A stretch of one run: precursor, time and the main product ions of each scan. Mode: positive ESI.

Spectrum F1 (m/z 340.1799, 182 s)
strong (>30%): 340.179
weak (<5%): 338.173 337.672 337.180 328.778 316.159 280.828 250.078 189.041 167.092 166.091 145.083 144.078 133.085 133.058 107.074 100.995 89.051

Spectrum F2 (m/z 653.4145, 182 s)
strong (>30%): 653.415 635.386 133.087 89.060
medium (5-30%): 637.392 636.390 221.140 177.113 87.045
weak (<5%): 441.273 353.220 309.196 265.165 178.117 175.095 134.089 131.071 90.064

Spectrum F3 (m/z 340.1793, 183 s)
strong (>30%): 340.179
weak (<5%): 338.283 338.176 337.892 337.671 254.144 225.124 222.912 213.152 212.134 191.081 178.105 177.111 175.808 165.111 145.082 133.089 89.063

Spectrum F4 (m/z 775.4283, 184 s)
strong (>30%): 775.432
medium (5-30%): 772.491 771.479 177.113
weak (<5%): 661.076 658.475 656.087 595.464 555.558 549.728 542.065 524.142 523.256 375.188 288.172 139.095 122.109 89.057

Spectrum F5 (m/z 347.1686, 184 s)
strong (>30%): 347.170
medium (5-30%): 345.665 345.148 336.089 244.111 203.076 199.114 179.036 172.944 160.050 147.036 118.086 103.041 79.055
weak (<5%): 328.243 301.128 120.080 84.080

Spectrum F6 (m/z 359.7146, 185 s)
strong (>30%): 351.205 188.105 166.090 144.079 133.086 89.061
medium (5-30%): 351.710 337.173 277.097 265.160 251.084 233.076 232.130 221.141 218.101 210.118 207.054 177.111

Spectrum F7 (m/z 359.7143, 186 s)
strong (>30%): 351.200 188.105 166.092 144.078 133.087 89.060
medium (5-30%): 352.207 351.702 277.100 251.081 233.076 232.132 227.106 225.065 210.119 183.078 177.115 134.092

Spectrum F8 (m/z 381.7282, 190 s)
strong (>30%): 188.104 177.111 166.092 133.087 89.061
medium (5-30%): 373.713 373.213 371.243 362.727 261.135 254.148 240.114 232.131 221.140 211.114 210.117 144.079 87.045

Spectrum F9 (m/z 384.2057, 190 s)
strong (>30%): 384.206
medium (5-30%): 166.091 133.085 89.061
weak (<5%): 382.211 382.166 381.700 381.220 373.235 371.401 276.160 260.119 258.963 210.121 177.114 144.078 87.044 80.056

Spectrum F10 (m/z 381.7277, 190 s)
strong (>30%): 177.116 166.091 133.087 103.041 89.060
medium (5-30%): 373.674 373.226 362.225 359.183 243.155 221.138 211.125 210.119 195.095 188.099 144.078 134.092 87.045

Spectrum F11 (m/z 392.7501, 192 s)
strong (>30%): 221.138 177.113 133.088 89.060
medium (5-30%): 391.194 384.241 265.163 243.149 199.126 188.104 166.091 155.100 146.095 144.079 124.082 102.066 87.045 80.056

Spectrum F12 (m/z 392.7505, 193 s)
strong (>30%): 221.143 177.114 155.098 133.087 89.061
medium (5-30%): 384.237 254.142 243.152 199.125 188.107 166.094 146.087 144.079 134.087 124.082 111.074 102.069 87.047

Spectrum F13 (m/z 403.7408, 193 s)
strong (>30%): 395.228 384.240 232.128 221.139 210.119 188.104 177.115 166.093 144.078 133.087 89.060
medium (5-30%): 395.727 381.195 283.184 277.098 254.141 233.072 173.079

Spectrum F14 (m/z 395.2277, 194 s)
strong (>30%): 188.102 177.113 166.091 133.087 89.060
medium (5-30%): 395.231 384.244 352.210 243.149 221.142 210.117 178.113 155.097 153.087 146.095 144.077 131.073 87.045

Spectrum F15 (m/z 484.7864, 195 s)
strong (>30%): 481.271 476.269 465.276 177.112 133.085 89.060
medium (5-30%): 463.258 449.177 447.302 437.232 432.249 393.215 304.144 271.143 269.151 214.138 145.085 101.059

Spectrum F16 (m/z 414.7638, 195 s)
strong (>30%): 177.112 133.087 89.060
medium (5-30%): 413.210 406.758 406.254 265.165 243.152 232.131 221.138 210.116 199.127 188.106 166.090 155.101 134.087 124.077 80.056

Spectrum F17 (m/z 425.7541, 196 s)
strong (>30%): 417.239 232.131 188.102 177.115 166.090 133.087 89.060
medium (5-30%): 417.743 414.763 406.753 406.253 403.212 265.177 221.141 217.099 210.119 199.128 144.079

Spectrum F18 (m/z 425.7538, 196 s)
strong (>30%): 417.241 254.145 232.131 210.117 188.105 177.112 166.090 144.078 133.086 89.060
medium (5-30%): 418.246 417.743 403.204 276.154 244.156 221.138 178.117 122.064

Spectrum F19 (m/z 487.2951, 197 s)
strong (>30%): 177.114 133.086 89.061
medium (5-30%): 487.297 476.279 371.224 327.200 239.141 221.133 210.109 192.118 187.093 175.097 161.104 153.130 145.088 127.074 101.059

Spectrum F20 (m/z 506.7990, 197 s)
strong (>30%): 498.287 133.086 89.060
medium (5-30%): 505.279 496.820 496.320 481.261 437.246 434.995 416.248 393.209 361.189 283.169 263.144 261.143 240.067 203.108 151.035

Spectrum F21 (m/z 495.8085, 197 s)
strong (>30%): 133.087 89.061
medium (5-30%): 494.256 493.315 493.255 492.943 487.299 449.235 415.261 379.063 277.185 258.161 221.053 205.125 177.110 118.094 103.043 101.059

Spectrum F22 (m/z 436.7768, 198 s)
strong (>30%): 221.138 177.113 133.085 89.060
medium (5-30%): 435.224 428.262 314.168 265.168 243.152 210.115 207.115 199.125 188.104 166.092 155.099 144.078 87.045 80.056

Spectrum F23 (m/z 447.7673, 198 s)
strong (>30%): 439.253 210.118 188.101 177.115 166.091 144.077 133.087 89.060
medium (5-30%): 439.758 437.275 428.263 425.222 298.165 276.154 254.145 243.155 232.131 221.138

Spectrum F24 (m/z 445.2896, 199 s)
strong (>30%): 439.256 133.085 89.059
medium (5-30%): 443.245 437.238 436.775 428.761 428.270 276.157 221.136 210.120 199.128 195.087 188.104 177.114 166.093 144.078 87.045

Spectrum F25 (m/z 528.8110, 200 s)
strong (>30%): 520.792 520.300 291.164 133.083 89.061
medium (5-30%): 525.258 521.316 517.813 498.269 493.254 482.188 412.772 381.217 317.160 221.142 196.084 177.112 119.091

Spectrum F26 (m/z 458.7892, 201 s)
strong (>30%): 221.139 177.113 133.087 89.061
medium (5-30%): 457.234 309.192 283.172 254.143 243.151 199.126 188.103 175.094 166.090 155.099 144.078 102.069 90.065 80.056

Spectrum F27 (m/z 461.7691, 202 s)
strong (>30%): 188.103 177.112 144.079 133.087 89.061
medium (5-30%): 450.278 265.162 254.145 232.127 221.140 210.116 199.125 166.092 155.100 134.088 107.070 103.040 102.067

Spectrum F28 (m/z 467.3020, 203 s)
strong (>30%): 232.130 221.139 188.107 147.068 133.085 103.041 89.061
medium (5-30%): 465.251 459.295 457.275 298.171 265.163 221.119 210.114 177.110 166.091 144.075 120.081

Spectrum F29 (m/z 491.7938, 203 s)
strong (>30%): 483.786 483.279 188.102 177.112 133.087 89.060
medium (5-30%): 484.789 484.282 480.811 472.282 283.185 276.160 254.140 232.129 232.110 210.117 144.079 113.058

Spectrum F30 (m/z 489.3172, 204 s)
strong (>30%): 487.264 177.112 133.087 89.059
medium (5-30%): 483.781 483.278 482.949 481.308 480.795 472.785 472.283 265.172 254.143 232.128 210.117 188.102 144.079 80.053

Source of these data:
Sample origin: Homo sapiens
Instrument: maXis
Study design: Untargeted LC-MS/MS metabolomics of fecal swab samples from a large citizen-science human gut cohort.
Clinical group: unhealthy (not otherwise specified)
Material: feces
Extract: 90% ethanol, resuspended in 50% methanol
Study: AmericanGut3K dataset
